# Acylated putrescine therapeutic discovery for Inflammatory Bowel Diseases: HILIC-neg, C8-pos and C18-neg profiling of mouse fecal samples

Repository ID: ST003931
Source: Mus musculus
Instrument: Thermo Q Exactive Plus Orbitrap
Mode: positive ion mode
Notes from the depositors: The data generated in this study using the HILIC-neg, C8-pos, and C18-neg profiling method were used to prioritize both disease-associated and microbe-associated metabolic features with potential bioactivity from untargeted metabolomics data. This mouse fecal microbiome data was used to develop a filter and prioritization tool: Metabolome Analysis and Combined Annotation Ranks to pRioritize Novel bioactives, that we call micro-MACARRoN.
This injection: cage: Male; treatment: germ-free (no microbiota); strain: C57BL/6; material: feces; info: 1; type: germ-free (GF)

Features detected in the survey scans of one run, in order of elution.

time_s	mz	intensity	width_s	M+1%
44	311.146	2.5e5	4	-
44	398.239	2.5e5	2	-
44	325.162	2.2e5	4	-
44	242.175	2.1e5	3	-
44	625.174	2.7e5	6	-
44	383.205	2.7e5	6	-
44	428.285	4.1e5	3	-
44	329.157	4.1e5	5	-
44	251.185	3.9e5	4	-
44	353.157	3.6e5	6	-
44	244.190	3.2e5	3	-
44	407.152	3.1e5	5	-
44	318.191	5.2e5	5	-
44	345.188	4.4e5	3	-
44	297.131	4.1e5	6	-
44	455.116	3.9e5	5	-
44	603.302	3.7e5	3	41
44	384.259	3.0e5	3	-
44	530.353	2.9e5	2	-
44	323.146	2.4e5	4	-
44	343.173	2.2e5	4	-
45	267.120	2.9e5	6	-
45	397.184	2.5e5	5	-
45	323.206	9.8e5	3	-
45	271.115	5.8e5	7	-
45	283.115	5.5e5	7	-
45	340.233	5.1e5	3	-
45	341.157	4.8e5	5	-
45	486.327	3.4e5	3	-
45	690.214	3.4e5	5	-
45	543.132	2.7e5	5	-
45	399.200	2.6e5	5	-
45	441.148	2.6e5	4	-
45	381.189	2.5e5	3	-
45	442.301	2.5e5	3	-
45	455.226	2.0e5	2	-
45	398.274	1.1e6	3	15
45	261.095	3.7e5	5	-
45	238.141	3.4e5	2	-
45	335.094	2.3e5	4	-
45	381.248	2.2e5	2	-
45	403.230	2.1e5	2	-
45	327.116	4.8e5	5	-
45	456.316	3.2e5	2	-
45	568.242	2.8e5	6	-
45	423.147	2.7e5	5	-
46	460.220	9.3e5	5	28
46	311.121	9.2e5	5	15
46	437.126	3.2e5	5	-
46	509.147	2.7e5	5	-
46	381.079	2.7e5	5	-
46	245.100	1.2e6	9	-
46	447.158	2.8e5	5	-
46	347.094	9.4e5	5	16
46	305.084	4.7e5	5	-
126	252.045	3.4e5	131	-
135	494.284	8.4e5	12	-
148	246.206	2.6e5	30	-
150	278.232	4.6e5	32	-
150	613.281	3.8e5	23	-
153	476.194	4.4e5	5	29
155	468.249	7.3e5	7	34
156	490.230	5.3e5	6	28
160	481.194	5.5e5	5	28
160	340.186	3.2e5	9	-
164	449.153	7.7e5	135	-
169	452.192	3.4e5	7	19
169	431.213	3.2e5	7	-
170	447.236	3.9e5	7	22
171	341.157	2.2e5	26	17
172	265.164	2.6e5	9	11
172	329.157	2.6e5	15	-
176	437.170	3.7e5	3	25
176	459.152	2.1e5	4	25
177	689.267	3.0e5	4	40
178	410.174	3.4e5	5	25
179	639.323	1.1e6	9	-
180	318.191	5.0e5	15	-
180	306.263	4.2e5	5	18
180	507.241	3.3e5	7	-
180	381.179	5.4e5	3	25
181	502.285	6.1e5	7	26
181	640.326	3.5e5	8	-
181	533.296	3.0e5	9	36
181	469.244	5.0e5	4	26
181	535.275	2.5e5	6	35
181	843.356	4.5e5	3	62
182	376.232	2.4e5	10	-
183	479.157	8.2e5	5	27
183	500.259	4.9e5	5	-
184	598.335	3.6e5	5	-
185	549.291	8.5e5	6	35
185	370.243	3.7e5	6	18
185	584.307	2.1e5	6	36
186	609.250	4.6e5	3	32
187	311.146	2.2e5	19	-
187	511.255	8.3e5	4	30
187	568.313	3.4e5	5	31
187	871.352	3.1e5	4	51
187	901.362	8.6e5	4	52
187	879.380	2.2e5	5	-
188	477.199	3.2e5	3	28
188	671.257	2.7e5	3	40
188	510.234	2.4e5	4	23
188	455.216	4.1e5	3	31
188	233.078	2.5e5	7	-
188	272.089	3.0e5	4	17
190	621.312	4.8e5	6	38
190	392.228	4.6e5	7	20
190	348.201	2.3e5	13	-
190	414.269	5.9e5	5	16
190	397.183	3.4e5	8	-
190	339.141	7.2e5	6	-
191	477.270	4.3e5	4	26
191	606.257	7.0e5	3	35
192	598.252	3.9e5	3	35
192	227.125	2.6e5	6	-
192	666.278	2.4e5	3	-
193	546.259	9.1e5	3	35
193	458.296	4.8e5	5	20
193	377.279	3.5e5	7	-
193	320.279	2.7e5	4	20
194	392.217	7.1e5	4	26
194	567.281	6.5e5	7	33
194	897.341	3.1e5	3	46
194	380.217	2.4e5	4	24
195	345.188	5.6e5	5	15
195	637.215	2.3e5	4	28
195	302.196	2.1e5	7	-
195	505.265	3.8e5	4	24
195	398.238	4.7e5	5	18
196	502.322	3.2e5	5	28
197	531.309	8.5e5	3	34
197	616.221	3.6e5	3	30
197	277.128	4.4e5	5	15
197	322.186	2.5e5	7	-
197	440.194	2.2e5	3	58
197	327.141	7.2e5	11	15
197	426.202	4.9e5	3	26
197	238.141	3.4e5	3	11
197	546.348	2.1e5	4	-
198	442.264	3.2e5	4	-
198	384.259	7.2e5	5	19
198	254.172	5.4e5	5	15
198	507.272	3.9e5	3	34
199	549.136	3.3e5	6	-
199	490.337	2.8e5	3	28
199	309.227	2.1e5	5	-
199	252.157	4.6e5	11	14
199	336.201	3.8e5	11	-
199	450.233	2.3e5	4	25
199	546.293	3.2e5	4	25
200	695.377	2.3e5	6	-
201	268.188	5.8e5	13	16
201	428.285	1.0e6	4	23
201	476.358	3.3e5	3	27
201	538.231	3.3e5	3	30
201	528.316	2.0e5	3	29
201	261.109	3.0e5	8	-
201	516.249	2.8e5	3	25
201	651.359	8.5e5	5	40
202	704.350	3.2e5	4	-
203	567.317	7.3e5	5	36
203	238.177	2.3e5	9	-
203	472.311	9.1e5	4	23
203	686.338	3.2e5	5	37
203	412.254	2.8e5	6	-
203	561.290	2.8e5	5	29
203	509.289	2.1e5	3	32
203	385.183	2.8e5	7	19
204	516.337	5.7e5	4	26
204	635.199	4.2e5	2	40
204	512.267	3.1e5	2	50
205	529.294	7.4e5	3	32
205	585.229	3.1e5	2	36
205	618.369	1.3e6	4	29
205	367.209	2.5e5	19	-
205	595.273	2.4e5	3	-
206	573.291	7.1e5	3	38
206	547.312	4.2e5	4	35
206	560.363	4.1e5	3	31
206	584.307	3.6e5	5	25
206	640.218	3.6e5	3	41
206	654.348	2.2e5	4	-
206	407.202	2.2e5	3	-
206	672.308	2.1e5	6	-
206	625.283	1.0e6	3	35
206	596.255	6.1e5	3	24
206	520.270	5.5e5	3	31
206	604.333	5.2e5	3	31
206	523.254	5.1e5	5	28
206	635.264	3.7e5	3	-
206	223.169	2.4e5	37	-
206	651.228	7.4e5	3	31
206	561.327	7.1e5	3	32
206	542.251	5.5e5	4	32
206	656.183	5.5e5	3	32
206	515.314	4.3e5	7	-
206	380.123	2.7e5	2	-
206	583.274	2.6e5	4	37
206	403.230	1.2e6	4	18
206	438.284	6.0e5	3	-
206	456.280	5.5e5	4	29
206	557.297	4.6e5	4	37
206	662.200	4.5e5	4	-
206	610.370	3.0e5	3	-
206	346.222	2.1e5	7	-
207	599.343	3.2e5	3	43
207	632.785	2.1e5	2	85
207	604.389	2.1e5	4	-
207	232.190	2.1e5	6	-
207	580.349	4.2e5	3	32
207	596.343	1.0e6	3	36
207	380.227	3.4e5	10	-
207	568.284	2.7e5	9	-
208	230.175	6.9e5	3	15
208	589.263	2.8e5	3	29
208	271.190	2.3e5	6	-
208	553.338	5.3e5	6	44
208	252.156	1.2e6	3	12
208	567.280	8.1e5	9	-
208	242.175	2.2e5	4	-
209	607.273	1.1e6	3	37
209	621.362	3.8e5	4	36
209	496.273	2.7e5	4	46
209	417.331	2.5e5	3	-
209	1031.589	7.5e5	2	61
209	497.304	4.7e5	3	33
209	369.225	4.3e5	6	-
209	536.324	3.4e5	3	-
209	1053.571	3.1e5	2	64
209	496.303	3.0e5	9	-
209	673.340	2.7e5	4	58
209	450.269	2.3e5	7	-
209	622.233	2.6e5	4	-
209	557.254	2.2e5	3	61
210	554.245	7.3e5	3	30
210	577.262	7.2e5	3	37
210	229.143	2.3e5	5	-
210	560.262	9.9e5	4	32
210	268.188	6.6e5	6	-
210	410.220	4.7e5	5	17
210	537.270	4.0e5	3	-
210	514.283	3.2e5	5	-
210	363.216	3.1e5	4	35
210	509.356	2.3e5	3	-
210	514.251	2.0e5	4	-
210	531.309	5.1e5	6	44
210	420.259	2.1e5	9	-
211	261.109	2.6e5	5	-
211	228.186	2.0e5	2	-
211	238.177	3.4e5	3	-
211	525.270	2.4e5	3	-
212	530.353	1.0e6	4	30
212	538.302	7.6e5	3	34
213	543.280	4.7e5	3	35
213	602.353	2.5e5	3	27
213	574.379	8.0e5	3	25
213	676.411	7.0e5	3	34
213	454.301	4.1e5	4	23
213	501.270	3.6e5	4	27
213	279.093	2.9e5	4	-
213	500.248	7.2e5	3	25
213	314.232	4.6e5	3	16
213	494.257	3.8e5	3	-
213	470.295	3.7e5	6	26
213	362.217	7.4e5	13	-
214	618.405	3.8e5	3	32
214	246.242	5.5e5	3	18
214	232.190	2.9e5	3	-
214	532.293	2.9e5	3	23
215	298.198	6.5e5	6	18
215	427.266	4.9e5	7	22
215	241.140	3.2e5	9	16
215	254.172	2.7e5	3	-
215	603.301	2.5e5	3	43
215	225.196	2.4e5	3	-
215	662.431	2.3e5	3	38
215	705.347	2.1e5	3	44
215	535.304	3.4e5	2	42
215	295.190	2.6e5	4	-
215	237.146	2.1e5	8	-
216	326.232	9.0e5	3	20
216	514.322	3.4e5	3	-
216	308.222	2.9e5	4	27
216	458.274	2.5e5	3	31
216	439.290	1.0e6	3	21
216	461.271	7.9e5	4	-
216	498.324	4.4e5	3	-
216	460.290	3.6e5	10	25
216	386.253	1.1e6	5	22
216	393.274	3.2e5	3	20
216	527.285	2.8e5	3	24
216	358.258	2.5e5	4	-
216	413.240	2.2e5	4	-
216	458.346	2.1e5	8	29
217	347.242	2.9e5	3	-
217	384.274	6.1e5	5	24
217	359.269	4.3e5	3	28
217	369.225	3.9e5	3	20
217	514.265	2.7e5	3	24
217	378.263	2.6e5	2	-
217	569.333	2.4e5	5	39
217	240.195	7.4e5	9	18
217	509.356	3.7e5	2	28
217	311.221	3.1e5	6	15
217	241.179	2.1e5	4	-
217	310.199	2.1e5	6	-
218	401.337	7.2e5	3	-
218	256.190	2.4e5	4	-
218	460.243	1.3e6	11	27
218	482.226	2.4e5	5	31
218	700.333	3.2e5	3	39
218	423.319	2.7e5	3	-
218	471.379	2.4e5	2	-
218	722.315	2.2e5	3	59
218	464.283	8.2e5	3	34
218	517.330	7.9e5	3	32
218	482.293	3.3e5	3	34
218	318.274	3.2e5	4	-
218	279.093	2.8e5	2	-
218	501.306	2.2e5	3	-
219	243.195	8.5e5	3	12
219	689.346	2.0e5	3	43
219	563.289	6.3e5	5	34
219	298.178	4.5e5	3	-
219	510.271	3.9e5	4	30
219	383.167	2.4e5	6	-
219	588.395	1.0e6	3	32
219	487.287	6.3e5	3	23
219	317.191	4.5e5	6	13
219	383.242	4.0e5	4	24
219	734.453	3.8e5	3	32
219	537.320	3.3e5	2	34
219	355.245	2.5e5	3	-
220	234.185	2.8e5	3	-
220	632.421	6.4e5	3	32
220	450.306	2.4e5	3	26
220	455.261	3.9e5	3	30
220	571.311	2.3e5	4	30
220	546.273	2.2e5	2	-
220	541.300	2.1e5	7	-
221	316.248	3.6e5	5	-
221	348.274	3.4e5	5	-
221	253.143	2.8e5	3	-
221	676.447	3.4e5	3	37
221	251.000	8.8e5	3	-
221	512.342	7.1e5	3	31
221	252.997	5.5e5	3	-
221	392.209	3.5e5	5	-
221	528.337	3.1e5	5	25
221	348.989	2.2e5	3	-
222	353.229	3.8e5	9	20
222	309.205	3.0e5	17	-
222	386.253	1.2e6	3	21
222	242.175	5.6e5	9	-
222	279.216	2.6e5	3	-
222	562.304	3.8e5	3	34
222	371.240	3.6e5	5	20
222	541.348	2.8e5	3	36
222	301.198	2.5e5	3	-
222	277.143	2.1e5	3	-
223	386.289	3.8e5	3	24
223	390.357	2.6e5	9	28
223	382.258	2.0e5	3	-
223	399.261	5.1e5	4	-
223	235.169	4.2e5	6	19
223	416.300	3.6e5	3	19
223	615.338	3.0e5	3	36
223	454.233	2.3e5	3	31
223	573.327	2.2e5	6	-
223	221.153	2.2e5	9	-
224	519.313	6.8e5	3	24
224	497.331	3.5e5	3	33
224	383.266	9.6e5	2	-
224	528.316	6.8e5	2	30
224	533.272	2.2e5	2	-
224	585.327	8.2e5	3	31
224	553.293	2.9e5	3	33
224	548.324	2.7e5	4	-
224	412.305	2.1e5	4	-
224	597.327	1.1e6	3	38
225	602.410	1.2e6	4	35
225	619.309	3.7e5	3	37
225	273.206	2.6e5	5	-
225	359.188	5.0e5	3	18
225	421.303	4.7e5	3	28
225	573.290	2.6e5	3	40
225	263.056	2.4e5	4	-
225	377.199	2.2e5	4	-
225	399.321	8.1e5	3	26
225	542.283	6.2e5	6	44
225	553.338	6.1e5	7	40
225	399.180	3.1e5	3	28
225	339.177	2.8e5	2	-
226	317.172	1.1e6	5	18
226	510.257	1.0e6	3	30
226	646.436	7.3e5	3	39
226	554.245	5.6e5	3	37
226	622.233	2.9e5	3	32
